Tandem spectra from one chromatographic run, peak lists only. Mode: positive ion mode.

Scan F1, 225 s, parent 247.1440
- High (over 30%): 247.1445
- Mid (5 to 30%): 203.1546, 229.1341, 232.1207
- Low (up to 5%): 105.0701, 119.0856, 131.0859, 133.1012, 145.1014, 147.0804, 147.0919, 157.1014, 159.0809, 159.1162, 173.0951, 186.1155, 187.0755, 187.1113, 187.1258, 188.1310, 201.0909, 201.1274, 201.1413, 202.1231, 205.1222, 214.1107, 229.1030, 230.1174

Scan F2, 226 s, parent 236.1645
- High (over 30%): 236.1647
- Mid (5 to 30%): 218.1541
- Low (up to 5%): 81.0702, 95.0857, 96.0808, 105.0702, 107.0855, 109.0648, 114.0914, 119.0858, 122.0964, 133.1011, 134.0962, 140.1070, 150.0909, 152.1075, 162.0914, 164.1070, 176.1069, 176.1436, 190.0867, 190.1222, 190.1593, 194.1539, 204.1211, 208.1697, 218.0807, 218.1203

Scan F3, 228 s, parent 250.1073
- High (over 30%): 204.1019, 250.1077
- Mid (5 to 30%): 164.0708, 176.1068, 190.0861, 222.1127, 232.0962, 232.1325
- Low (up to 5%): 84.0445, 93.0701, 96.0810, 121.0650, 124.0757, 148.1122, 149.0599, 162.0911, 167.0706, 178.1228, 180.1023, 184.0971, 188.1067, 191.0938, 194.1169, 204.0660, 204.1399, 206.1175, 208.0972, 232.0603

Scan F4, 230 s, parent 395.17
- High (over 30%): 171.1168, 183.1164, 199.1124, 213.0913, 215.1068, 227.1067, 229.1227, 239.1071, 241.1219, 243.1018, 257.1175, 267.1031, 275.1273, 285.1122, 285.1486, 287.1278, 297.0864, 303.1233, 313.1070, 313.1432, 331.1187, 331.1550, 341.1021, 349.1317, 359.1137, 359.1513, 377.1269, 377.1653

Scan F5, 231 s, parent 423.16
- High (over 30%): 197.0957, 225.1280, 227.1075, 241.1231, 243.1020, 253.1218, 257.1167, 267.1005, 269.1168, 271.0975, 285.1122, 295.1318, 299.1276, 313.1067, 313.1437, 323.1279, 331.1172, 341.1017, 341.1396, 359.1095, 359.1524, 369.1356, 377.1193, 377.1690, 387.1005, 387.1501, 405.1202, 405.1656

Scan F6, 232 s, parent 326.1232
- High (over 30%): 206.0812, 248.0918, 266.1022
- Mid (5 to 30%): 162.0913, 220.0970, 234.1120, 262.1067, 280.1192, 290.1037, 308.1134, 308.1500, 308.1862, 309.1354, 326.1192
- Low (up to 5%): 119.0856, 133.1011, 145.1016, 161.0964, 216.1024, 218.1173, 236.1290, 244.0981, 244.1694, 262.1429, 280.1543, 290.1400, 290.1760, 291.1224

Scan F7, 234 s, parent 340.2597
- High (over 30%): 100.1121, 213.1963, 322.2489, 340.2592
- Mid (5 to 30%): 114.0914, 196.1697, 209.1650, 226.1917
- Low (up to 5%): 83.0856, 96.0807, 117.1387, 126.0915, 180.1382, 195.1855, 210.1490, 223.1449, 276.1250, 294.1343, 304.1195, 322.1292, 322.1672

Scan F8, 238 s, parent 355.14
- High (over 30%): 100.0758, 119.0857, 135.0807, 145.1016, 147.0804, 157.1015, 173.0963, 175.1117, 185.0965, 189.0909, 199.1118, 201.0907, 201.1278, 203.1072, 217.1230, 227.1075, 229.1219, 231.1013, 245.1174, 263.1273, 273.1122, 291.1228, 301.1120, 301.1438, 309.1349, 319.1181, 319.1554, 337.1294

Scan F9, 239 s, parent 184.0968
- High (over 30%): 124.0758, 184.0970
- Mid (5 to 30%): 110.0601, 138.0914, 166.0863
- Low (up to 5%): 96.0808, 122.0965

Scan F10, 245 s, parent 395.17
- High (over 30%): 95.0492, 171.1167, 173.0955, 183.1167, 187.1122, 215.1073, 225.1285, 227.1072, 239.1073, 241.1222, 243.1008, 257.1169, 271.0992, 271.1305, 285.1121, 285.1480, 303.1226, 313.1068, 313.1429, 331.1175, 331.1546, 341.1374, 349.1299, 359.1139, 359.1512, 377.1256, 377.1640, 395.1742

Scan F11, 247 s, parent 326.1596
- High (over 30%): 280.1539, 326.1600
- Mid (5 to 30%): 80.0497, 88.0394, 95.0856, 119.0856, 133.1012, 140.0706, 147.1170, 161.0963, 166.0862, 174.1275, 175.1120, 202.1225, 203.1066, 205.1226, 206.1169, 207.1384, 220.1331, 230.1178, 234.1487, 248.1277, 262.1435, 266.1024, 280.1198, 290.1030, 308.1127, 308.1498

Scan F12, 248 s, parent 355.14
- High (over 30%): 145.1012, 157.1012, 161.0963, 173.0965, 175.1119, 177.0909, 185.0965, 189.0912, 199.1120, 201.1277, 203.1065, 217.1227, 227.1069, 229.1230, 231.1013, 231.1375, 245.1174, 249.1113, 263.1265, 273.1121, 273.1480, 291.1226, 301.1072, 309.1350, 319.1178, 337.1292, 355.1363
- Mid (5 to 30%): 107.0857

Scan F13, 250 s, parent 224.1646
- High (over 30%): 105.0699, 147.1169, 224.1643
- Mid (5 to 30%): 93.0699, 107.0855, 119.0856, 121.1012, 145.1015, 161.1327, 181.0761, 206.0804, 206.1163
- Low (up to 5%): 81.0701, 95.0856, 109.0649, 124.1124, 133.1010, 139.0755, 151.0756, 164.0697, 165.0913, 178.0848, 178.1209, 180.1745, 182.0808, 189.1276, 206.1540, 207.1375

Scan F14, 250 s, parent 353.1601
- High (over 30%): 109.0649, 157.1012, 159.1173, 173.0960, 187.1119, 201.0914, 203.1065, 215.1072, 217.1224, 219.1015, 229.1223, 233.1171, 243.1015, 243.1381, 245.1165, 247.0959, 261.1115, 271.0968, 271.1331, 289.1078, 289.1436, 299.1278, 307.1180, 317.1025, 317.1390, 335.1136, 335.1518, 353.1628

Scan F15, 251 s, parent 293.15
- High (over 30%): 242.1051, 257.1286, 275.1394, 293.1481
- Mid (5 to 30%): 138.0914, 202.1230, 212.1073, 220.1335, 228.0894, 229.0987, 229.1369, 248.1281, 264.1231, 276.1227
- Low (up to 5%): 124.0760, 145.1016, 159.1169, 173.0963, 175.1115, 187.1119, 201.0887, 201.1261, 203.1069, 230.1178, 239.1197, 247.0932, 247.1378, 275.1725

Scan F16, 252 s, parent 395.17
- High (over 30%): 154.0863, 157.1012, 225.1282, 229.1225, 239.1074, 241.1229, 243.1015, 243.1379, 257.1174, 269.1160, 271.0988, 271.1288, 285.1123, 285.1482, 287.1283, 303.1226, 313.1067, 313.1435, 331.1181, 331.1552, 341.1395, 349.1257, 349.1693, 359.1132, 359.1505, 377.1254, 377.1632, 395.1731

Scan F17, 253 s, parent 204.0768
- High (over 30%): 160.0871
- Mid (5 to 30%): 103.0543, 158.0715, 204.0774
- Low (up to 5%): 130.0652

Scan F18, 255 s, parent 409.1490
- High (over 30%): 299.1279, 327.1232, 345.1349, 363.1455, 373.1277, 391.1388, 409.1496
- Mid (5 to 30%): 83.0493, 109.0649, 201.0908, 215.1072, 229.1215, 239.1074, 241.1216, 253.1229, 255.1376, 257.1177, 271.1335, 281.1172, 283.1328, 285.1127, 301.1442, 303.1237, 309.1116, 317.1393, 327.1597, 355.1192, 391.1803

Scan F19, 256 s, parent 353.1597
- High (over 30%): 154.0864, 215.1072, 243.1010, 243.1378, 261.1121, 271.1326, 289.1073, 289.1435, 307.1181, 317.1023, 317.1387, 335.1127, 335.1513, 353.1582
- Mid (5 to 30%): 109.0649, 145.1011, 157.1012, 159.1171, 171.1170, 173.0962, 199.1119, 201.0909, 201.1270, 203.1063, 229.1224, 245.1162, 271.0966, 299.1275

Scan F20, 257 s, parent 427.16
- High (over 30%): 109.0647, 135.0805, 161.0961, 173.0960, 175.0755, 187.1117, 199.1117, 213.1275, 215.1072, 227.1068, 229.1223, 241.1223, 253.1233, 257.1172, 271.1319, 283.1322, 285.1117, 299.1275, 301.1430, 303.1223, 317.1382, 327.1228, 345.1339, 363.1455, 373.1255, 373.1661, 391.1394, 409.1516

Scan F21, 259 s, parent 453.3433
- High (over 30%): 209.1650, 322.2488, 435.3332, 453.3438
- Mid (5 to 30%): 96.0808, 113.1073, 114.0914, 226.1917, 228.1595
- Low (up to 5%): 208.1815, 227.1754, 321.2643, 339.2758, 340.2598, 371.1497, 389.1647, 399.1436, 417.1630, 435.1757, 447.3485

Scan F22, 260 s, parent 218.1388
- High (over 30%): 155.1067
- Mid (5 to 30%): 95.0856, 97.0648, 113.0961, 115.0754, 201.1122
- Low (up to 5%): 143.0704

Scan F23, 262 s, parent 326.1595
- High (over 30%): 280.1536, 326.1605
- Mid (5 to 30%): 88.0393, 95.0856, 109.0649, 119.0856, 133.1010, 147.0804, 147.1167, 161.0960, 165.0914, 175.1119, 191.1068, 193.1225, 202.1225, 203.1069, 220.1336, 230.1172, 248.1279, 262.1143, 262.1411, 266.1384, 280.1199, 290.1405, 291.1228, 294.1324, 308.1136, 308.1501

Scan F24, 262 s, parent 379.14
- High (over 30%): 315.1228, 333.1348, 361.1301, 361.1680, 379.1384
- Mid (5 to 30%): 109.0648, 157.1012, 159.0809, 171.1170, 173.0966, 199.1120, 215.1075, 225.1276, 227.1071, 241.1221, 255.1009, 255.1383, 269.1173, 269.1531, 271.1328, 273.1121, 287.1281, 297.1125, 297.1481, 315.1596, 343.1188, 343.1553, 361.0978

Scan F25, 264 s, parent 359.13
- High (over 30%): 359.1347
- Mid (5 to 30%): 81.0701, 93.0698, 95.0491, 100.0758, 105.0700, 107.0857, 109.0649, 119.0858, 123.0807, 135.0803, 143.0861, 145.1013, 149.0965, 157.1013, 161.0962, 185.0963, 185.1328, 189.0916, 202.1594, 220.1696, 231.1021, 249.1122, 267.1375, 277.1077, 279.2069, 313.1433, 341.1171

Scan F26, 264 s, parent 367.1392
- High (over 30%): 201.0914, 215.1072, 229.1226, 243.1017, 257.1176, 275.1281, 285.1124, 285.1483, 303.1228, 303.1590, 321.1327, 331.1178, 331.1548, 349.1299, 349.1665, 367.1382
- Mid (5 to 30%): 159.1171, 171.1169, 173.0964, 187.1115, 199.1119, 213.1273, 239.1068, 241.1224, 259.1324, 289.1076, 313.1062, 313.1432

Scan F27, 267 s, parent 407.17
- High (over 30%): 325.1438, 343.1177, 343.1557, 371.1489, 389.1167, 389.1662, 389.3159, 407.1730
- Mid (5 to 30%): 173.0961, 199.1115, 215.1066, 227.1069, 237.1276, 241.1221, 251.1080, 253.1223, 255.1374, 269.1171, 283.1335, 287.1283, 297.1120, 297.1480, 315.1230, 325.1066, 353.1405, 361.1261, 361.1678, 371.1104

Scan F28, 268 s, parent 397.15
- High (over 30%): 107.0855, 119.0860, 159.0810, 199.1113, 217.1223, 227.1081, 229.1232, 231.1022, 241.1229, 243.1391, 245.1182, 259.1331, 269.1173, 271.1326, 273.1122, 287.1278, 297.1118, 297.1486, 305.1385, 315.1222, 315.1586, 333.1337, 343.1176, 343.1535, 351.1448, 361.1292, 361.1686, 379.1400

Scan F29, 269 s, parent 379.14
- High (over 30%): 287.1279, 315.1225, 315.1590, 333.1344, 343.1552, 361.1296, 361.1683, 379.1384
- Mid (5 to 30%): 183.1166, 187.1122, 199.1116, 201.0907, 213.1272, 225.1283, 227.1072, 229.1217, 241.1225, 245.1165, 255.1379, 259.1333, 269.1171, 269.1517, 271.1329, 273.1121, 297.1118, 297.1481, 334.1651, 343.1184

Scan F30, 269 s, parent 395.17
- High (over 30%): 215.1074, 225.1273, 227.1079, 229.1225, 239.1072, 241.1227, 243.1379, 257.1173, 267.1375, 269.1182, 271.1331, 285.1121, 285.1484, 287.1279, 295.1322, 303.1227, 313.1068, 313.1431, 331.1175, 331.1549, 341.1392, 349.1287, 349.1672, 359.1125, 359.1500, 377.1236, 377.1628, 395.1716

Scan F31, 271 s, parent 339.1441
- High (over 30%): 145.1010, 159.1169, 173.0961, 187.1117, 191.1065, 201.1269, 215.1070, 229.1226, 233.1167, 247.1322, 257.1174, 261.1128, 275.1281, 293.1392, 303.1229, 303.1585, 321.1341, 339.1438
- Mid (5 to 30%): 109.0649, 157.1014, 161.0959, 171.1166, 177.0912, 201.0911, 203.1069, 219.1017, 231.1375, 321.0961

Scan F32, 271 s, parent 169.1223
- High (over 30%): 109.1013, 111.0805, 127.1118
- Mid (5 to 30%): 169.1224
- Low (up to 5%): 81.0700, 83.0856, 109.0649, 151.1118

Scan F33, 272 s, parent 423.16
- High (over 30%): 173.0961, 211.1124, 225.1275, 227.1060, 239.1075, 241.1223, 257.1175, 267.1376, 269.1189, 269.1518, 281.1170, 285.1120, 285.1486, 295.1326, 299.1277, 313.1432, 317.1377, 323.1278, 331.1234, 331.1526, 341.1395, 359.1123, 359.1501, 377.1243, 377.1648, 387.1459, 405.1163, 405.1570

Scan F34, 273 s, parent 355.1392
- High (over 30%): 145.1012, 157.1011, 159.1166, 161.0960, 173.0960, 175.1118, 187.1115, 191.1068, 199.1111, 203.1069, 217.1223, 227.1070, 229.1222, 231.1014, 231.1370, 245.1170, 249.1115, 263.1280, 273.1123, 273.1480, 291.1227, 301.1068, 301.1430, 309.1305, 319.1179, 319.1539, 337.1289, 337.1656

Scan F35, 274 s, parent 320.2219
- High (over 30%): 320.2223
- Mid (5 to 30%): 110.0965, 142.1228, 162.0915, 260.2009, 278.2113, 302.2102
- Low (up to 5%): 81.0700, 91.0544, 93.0700, 94.0651, 95.0857, 96.0808, 102.0552, 105.0336, 105.0700, 107.0857, 109.1014, 119.0857, 133.1017, 136.1121, 145.1015, 152.1069, 157.1012, 242.1905, 261.1235, 274.1457, 302.1389

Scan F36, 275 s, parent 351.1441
- High (over 30%): 241.1225, 259.1327, 269.1173, 287.1279, 305.1390, 315.1231, 333.1349, 351.1447
- Mid (5 to 30%): 145.1012, 157.1013, 159.1170, 171.1168, 173.0964, 187.1119, 189.0909, 199.1118, 203.1062, 213.1273, 217.1226, 227.1070, 231.1016, 231.1387, 243.1378, 245.1167, 273.1125, 287.1641, 315.1596, 333.1722

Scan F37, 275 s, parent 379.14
- High (over 30%): 269.1175, 287.1277, 297.1119, 297.1484, 315.1229, 315.1592, 333.1338, 343.1556, 361.1295, 361.1677, 379.1382
- Mid (5 to 30%): 107.0856, 145.1012, 157.1015, 173.0962, 185.0967, 199.1117, 211.1120, 225.1279, 227.1069, 229.1219, 241.1226, 269.1535, 271.1330, 273.1126, 325.1432, 333.1714, 343.1184

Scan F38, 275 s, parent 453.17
- High (over 30%): 100.1119, 109.0649, 147.0805, 175.0759, 209.1650, 210.1495, 227.1065, 255.1381, 269.1168, 283.1327, 311.1277, 315.1220, 325.1426, 329.1395, 343.1550, 353.1390, 371.1122, 371.1508, 375.1464, 389.1223, 389.1634, 399.1403, 407.1726, 417.1557, 435.1690, 435.3333, 447.3485, 453.1750

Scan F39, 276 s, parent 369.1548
- High (over 30%): 161.0964, 163.1117, 171.1173, 173.0956, 199.1119, 203.1065, 213.1270, 217.1223, 227.1073, 231.1019, 241.1229, 243.1380, 245.1177, 259.1331, 269.1173, 277.1423, 287.1275, 291.1232, 305.1017, 305.1380, 315.1223, 323.1498, 333.1335, 351.1064, 351.1452
- Mid (5 to 30%): 109.0648, 177.0916, 231.1376

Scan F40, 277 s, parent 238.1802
- High (over 30%): 119.0857, 161.1327, 238.1803
- Mid (5 to 30%): 81.0701, 105.0699, 107.0856, 121.1012, 133.1013, 165.0911, 175.1483, 221.1540
- Low (up to 5%): 91.0543, 93.0700, 95.0857, 109.0649, 123.0804, 124.0758, 124.1121, 135.0804, 147.0807, 147.1169, 153.0911, 159.1172, 161.0964, 179.1067, 203.1434, 220.1330, 220.1694

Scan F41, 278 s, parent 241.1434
- High (over 30%): 99.0441, 107.0856, 125.0962, 167.0705, 205.1225, 223.1332
- Mid (5 to 30%): 83.0494, 85.0285, 85.0649, 119.0856, 121.1012, 123.0806, 135.0804, 137.0962, 139.0755, 145.1013, 149.0599, 149.0963, 163.0755, 163.1119, 165.0914, 177.0913, 181.0862, 181.1222, 183.1017, 195.1017, 223.1006, 241.1424

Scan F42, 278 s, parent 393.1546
- High (over 30%): 283.1326, 311.1275, 329.1388, 347.1505, 357.1344, 375.1441, 393.1553
- Mid (5 to 30%): 109.0650, 119.0859, 161.0963, 173.0960, 197.1326, 215.1071, 227.1071, 229.1219, 241.1226, 255.1016, 255.1380, 267.1372, 269.1172, 285.1489, 287.1281, 301.1434, 311.1637, 315.1226, 329.1751, 357.1716, 375.1835

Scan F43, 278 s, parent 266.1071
- High (over 30%): 182.0496, 266.1069
- Mid (5 to 30%): 231.0701, 248.0964
- Low (up to 5%): 134.0461, 165.0231, 194.0495, 205.0545

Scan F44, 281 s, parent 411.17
- High (over 30%): 119.0858, 145.1014, 161.0966, 171.1170, 173.0964, 187.1120, 189.0907, 199.1122, 201.0907, 213.1280, 215.1072, 241.1231, 255.1380, 259.1331, 283.1325, 287.1275, 301.1070, 301.1432, 311.1273, 315.1225, 329.1384, 333.1334, 347.1125, 347.1499, 357.1340, 365.1631, 375.1449, 393.1559

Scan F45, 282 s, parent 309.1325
- High (over 30%): 203.1063, 217.1226, 245.1170, 263.1287, 273.1131, 291.1238, 309.1332
- Mid (5 to 30%): 83.0494, 107.0858, 109.0649, 119.0857, 133.1014, 145.1011, 157.1018, 159.1170, 161.0963, 171.1169, 173.1331, 175.1118, 189.0910, 189.1272, 199.1119, 201.1285, 217.0866, 227.1074, 245.1532, 273.1486, 291.1615

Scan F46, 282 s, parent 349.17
- High (over 30%): 229.1220, 257.1178, 285.1130, 285.1485, 303.1231, 303.1595, 313.1434, 331.0851, 331.1205, 331.1558, 349.1682
- Mid (5 to 30%): 111.0442, 157.1014, 161.0963, 171.1173, 173.0963, 183.1168, 187.1121, 197.1329, 199.1120, 201.1278, 215.1067, 239.1072, 243.1021, 243.1380, 257.1534, 267.1383, 313.1078

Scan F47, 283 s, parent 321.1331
- High (over 30%): 229.1224, 257.1180, 275.1290, 303.1252, 303.1602, 321.1349
- Mid (5 to 30%): 119.0857, 143.0857, 145.1015, 157.1013, 159.1173, 161.0962, 171.1168, 173.0968, 183.1165, 185.1331, 187.1119, 201.0913, 201.1274, 211.1122, 213.1271, 215.1071, 243.1371, 247.1305, 257.1538, 275.1649, 285.1140, 285.1490

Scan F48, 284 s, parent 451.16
- High (over 30%): 387.1426, 433.1442, 451.1541
- Mid (5 to 30%): 83.0494, 95.0491, 107.0856, 109.0648, 123.0807, 189.0909, 253.1227, 295.1328, 299.1285, 313.1424, 323.1284, 327.1227, 341.1395, 351.1218, 351.1606, 359.1480, 369.1323, 369.1720, 387.1834, 397.1279, 397.1667, 405.1532, 415.1401, 415.1871, 447.3479

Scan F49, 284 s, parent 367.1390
- High (over 30%): 114.0915, 119.0857, 131.1180, 161.0963, 171.1169, 173.0962, 187.1115, 203.1069, 213.1275, 215.1068, 229.1224, 243.1015, 243.1383, 257.1175, 257.1538, 259.1331, 275.1278, 285.1121, 285.1482, 303.1225, 303.1589, 321.1339, 331.1179, 331.1547, 349.1286, 349.1663, 367.1377
- Mid (5 to 30%): 313.1431

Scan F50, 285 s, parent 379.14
- High (over 30%): 241.1225, 269.1173, 287.1277, 297.1481, 315.1226, 315.1588, 333.1338, 343.1553, 361.1295, 361.1667, 379.1379
- Mid (5 to 30%): 109.0649, 171.1169, 173.0968, 183.1170, 189.0907, 199.1124, 213.1269, 215.1067, 227.1075, 245.1172, 255.1377, 269.1535, 271.1335, 273.1121, 297.1118, 333.1702, 343.1181

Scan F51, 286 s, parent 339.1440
- High (over 30%): 159.1170, 187.1119, 215.1073, 229.1227, 233.1171, 247.1327, 257.1174, 261.1125, 275.1281, 293.1382, 303.1225, 303.1590, 321.1334, 321.1712, 339.1431
- Mid (5 to 30%): 109.0649, 119.0856, 145.1012, 159.0804, 173.0963, 177.0912, 201.0909, 201.1279, 203.1067, 205.1222, 219.1020, 231.1384, 257.1537

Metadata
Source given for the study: environmental samples
MS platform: Q Exactive
Sample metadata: latitude and longitude as deposited: 34.85 N, 121.53 W; method: C18 reverse phase, positive ESI, Q Exactive; extract: PPL solid-phase extraction, methanol elution; material: seawater dissolved organic matter
Data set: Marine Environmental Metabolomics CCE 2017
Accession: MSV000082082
